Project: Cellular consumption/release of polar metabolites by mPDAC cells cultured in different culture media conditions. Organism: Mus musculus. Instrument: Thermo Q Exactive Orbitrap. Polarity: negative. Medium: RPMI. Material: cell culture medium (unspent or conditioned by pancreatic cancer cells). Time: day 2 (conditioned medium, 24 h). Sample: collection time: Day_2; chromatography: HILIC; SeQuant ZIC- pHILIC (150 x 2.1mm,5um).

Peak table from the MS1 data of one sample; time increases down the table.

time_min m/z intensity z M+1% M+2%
6.23 320.087 7.7e4 - - -
6.23 553.810 7.6e4 - - -
6.23 341.010 4.5e4 - - -
6.23 384.524 4.3e4 - - -
6.23 157.125 3.6e4 - - -
6.23 264.922 3.5e4 - - -
6.23 155.717 3.5e4 - - -
6.23 166.995 3.0e4 - - -
6.23 320.558 3.0e4 - - -
6.23 72.391 2.8e4 - - -
6.25 159.510 1.1e5 - - -
6.25 85.030 6.5e4 - - -
6.25 159.569 5.7e4 - - -
6.25 865.156 5.2e4 - - -
6.25 159.452 4.7e4 - - -
6.25 586.759 4.7e4 - - -
6.25 221.007 4.4e4 - - -
6.25 74.233 4.0e4 - - -
6.25 136.087 3.9e4 - - -
6.25 205.874 3.8e4 - - -
6.25 232.614 3.8e4 - - -
6.25 85.201 3.7e4 - - -
6.25 79.106 3.5e4 - - -
6.25 237.872 3.4e4 - - -
6.25 74.844 3.0e4 - - -
6.25 146.692 3.0e4 - - -
6.25 138.030 2.7e4 - - -
6.27 92.043 1.6e5 - - -
6.27 92.045 6.6e4 - - -
6.27 423.940 5.6e4 - - -
6.27 271.371 4.1e4 - - -
6.27 165.602 3.9e4 - - -
6.27 144.137 3.5e4 - - -
6.29 187.051 1.5e5 - - -
6.29 89.031 1.2e5 - - -
6.29 130.052 3.3e4 - - -
6.31 89.034 1.5e5 - - -
6.31 170.041 8.9e4 - - -
6.31 80.966 3.4e4 - - -
6.31 207.947 3.2e4 - - -
6.33 89.037 1.5e5 - - -
6.33 89.003 6.0e4 - - -
6.33 154.088 4.3e4 - - -
6.33 185.965 3.8e4 - - -
6.35 94.978 5.4e4 - - -
6.35 357.941 4.3e4 - - -
6.35 149.996 3.4e4 - - -
6.35 268.948 2.7e4 - - -
6.37 339.930 5.2e4 - - -
6.37 161.915 4.1e4 - - -
6.37 638.018 3.5e4 - - -
6.37 391.911 3.4e4 - - -
6.37 147.964 2.9e4 - - -
6.37 143.036 1.9e4 - - -
6.39 243.901 4.1e4 - - -
6.39 157.977 4.0e4 - - -
6.39 196.905 4.0e4 - - -
6.39 150.922 3.6e4 - - -
6.39 233.976 2.2e4 - - -
6.41 277.966 5.9e4 - - -
6.41 209.951 3.3e4 - - -
6.43 124.985 7.5e4 - - -
6.43 101.982 6.2e4 - - -
6.43 343.901 3.6e4 - - -
6.43 145.972 2.1e4 - - -
6.45 237.952 1.6e5 - - -
6.45 314.933 6.4e4 - - -
6.45 315.930 4.5e4 - - -
6.45 423.971 3.3e4 - - -
6.47 295.923 4.5e4 - - -
6.47 240.038 3.7e4 - - -
6.47 75.009 3.4e4 - - -
6.47 148.971 3.3e4 - - -
6.47 145.052 1.9e4 - - -
6.49 300.122 5.1e4 - - -
6.49 91.041 2.8e4 - - -
6.51 94.984 5.1e4 - - -
6.53 130.083 1.2e5 - - -
6.53 94.978 5.4e4 - - -
6.53 130.074 5.3e4 - - -
6.53 130.105 3.0e4 - - -
6.55 215.066 6.3e4 - - -
6.55 184.969 3.7e4 - - -
6.55 128.998 3.0e4 - - -
6.55 207.824 2.5e4 - - -
6.55 165.080 2.4e4 - - -
6.57 132.092 7.3e4 - - -
6.57 122.969 7.1e4 - - -
6.57 115.004 2.9e4 - - -
6.57 358.883 2.4e4 - - -
6.59 201.115 2.7e4 - - -
6.59 297.919 2.1e4 - - -
6.59 211.099 2.0e4 - - -
6.59 121.030 1.9e4 - - -
6.61 136.108 1.1e5 - - -
6.61 424.017 3.2e4 - - -
6.61 638.031 3.0e4 - - -
6.61 122.026 2.9e4 - - -
6.61 130.077 2.8e4 - - -
6.61 81.046 2.6e4 - - -
6.61 553.819 2.2e4 - - -
6.61 113.025 1.9e4 - - -
6.63 130.083 1.5e5 - - -
6.63 130.092 1.1e5 - - -
6.63 130.095 6.8e4 - - -
6.63 94.978 5.5e4 - - -
6.63 139.027 3.2e4 - - -
6.63 130.103 2.9e4 - - -
6.63 130.078 2.9e4 - - -
6.63 283.166 2.1e4 - - -
6.65 334.060 1.1e5 - - -
6.65 170.081 2.6e4 - - -
6.65 220.938 2.4e4 - - -
6.67 304.055 1.7e5 1 9 -
6.67 130.084 1.6e5 - - -
6.67 166.083 6.5e4 - - -
6.67 130.074 5.1e4 - - -
6.67 226.077 3.8e4 - - -
6.67 134.974 2.7e4 - - -
6.67 91.023 2.2e4 - - -
6.67 178.074 2.0e4 - - -
6.69 154.949 6.0e4 - - -
6.69 267.075 5.5e4 - - -
6.69 118.993 4.6e4 - - -
6.69 115.004 3.0e4 - - -
6.69 137.992 2.5e4 - - -
6.69 337.900 2.1e4 - - -
6.69 242.963 2.0e4 - - -
6.69 382.033 2.0e4 - - -
6.71 139.020 1.2e5 - - -
6.71 232.926 9.9e4 - - -
6.71 173.959 8.4e4 - - -
6.71 152.003 2.6e4 - - -
6.71 156.068 2.3e4 - - -
6.71 355.047 2.2e4 - - -
6.71 132.190 2.0e4 - - -
6.73 310.099 9.2e4 1 20 -
6.73 300.873 2.5e4 - - -
6.73 293.046 2.4e4 - - -
6.75 76.971 1.7e5 - - -
6.75 174.956 5.4e4 - - -
6.75 270.066 3.2e4 - - -
6.75 138.971 3.0e4 - - -
6.75 91.041 2.8e4 - - -
6.75 333.039 2.4e4 - - -
6.75 188.907 2.0e4 - - -
6.77 187.043 1.3e5 - - -
6.77 91.031 3.2e4 - - -
6.77 242.105 2.8e4 - - -
6.77 87.046 2.4e4 - - -
6.77 116.036 2.3e4 - - -
6.77 189.057 2.1e4 - - -
6.77 160.951 2.0e4 - - -
6.79 126.906 1.5e5 - - -
6.79 208.936 3.8e4 - - -
6.79 310.904 3.0e4 - - -
6.79 177.042 2.9e4 - - -
6.79 320.898 2.7e4 - - -
6.79 233.926 2.5e4 - - -
6.79 94.973 2.0e4 - - -
6.81 322.011 1.8e5 1 15 12
6.81 188.038 2.3e4 - - -
6.83 411.093 4.8e4 - - -
6.83 400.107 4.8e4 - - -
6.83 290.896 2.3e4 - - -
6.83 137.025 2.2e4 - - -
6.85 191.032 5.7e4 - - -
6.85 167.059 2.6e4 - - -
6.85 114.935 2.5e4 - - -
6.85 275.937 2.4e4 - - -
6.85 297.155 1.9e4 - - -
6.87 153.062 4.5e4 - - -
6.87 133.059 4.4e4 - - -
6.87 299.071 4.2e4 - - -
6.87 244.033 2.7e4 - - -
6.87 116.961 2.4e4 - - -
6.91 150.041 1.4e5 - - -
6.91 115.004 4.3e4 - - -
6.91 143.072 2.5e4 - - -
6.91 119.036 2.4e4 - - -
6.91 140.920 1.9e4 - - -
6.93 149.048 2.2e5 1 12 -
6.93 225.066 3.2e4 - - -
6.93 351.863 2.5e4 - - -
6.93 116.026 2.3e4 - - -
6.93 94.986 2.1e4 - - -
6.95 113.000 3.6e4 - - -
6.95 213.014 2.5e4 - - -
6.97 142.918 2.2e4 - - -
6.97 230.968 1.9e4 - - -
6.99 224.025 1.2e5 - - -
6.99 111.021 6.1e4 - - -
6.99 409.948 3.5e4 - - -
6.99 152.924 2.2e4 - - -
6.99 98.800 2.1e4 - - -
7.01 128.055 1.2e5 - - -
7.01 78.919 5.0e4 - - -
7.01 74.217 2.3e4 - - -
7.01 121.030 2.3e4 - - -
7.01 74.216 2.2e4 - - -
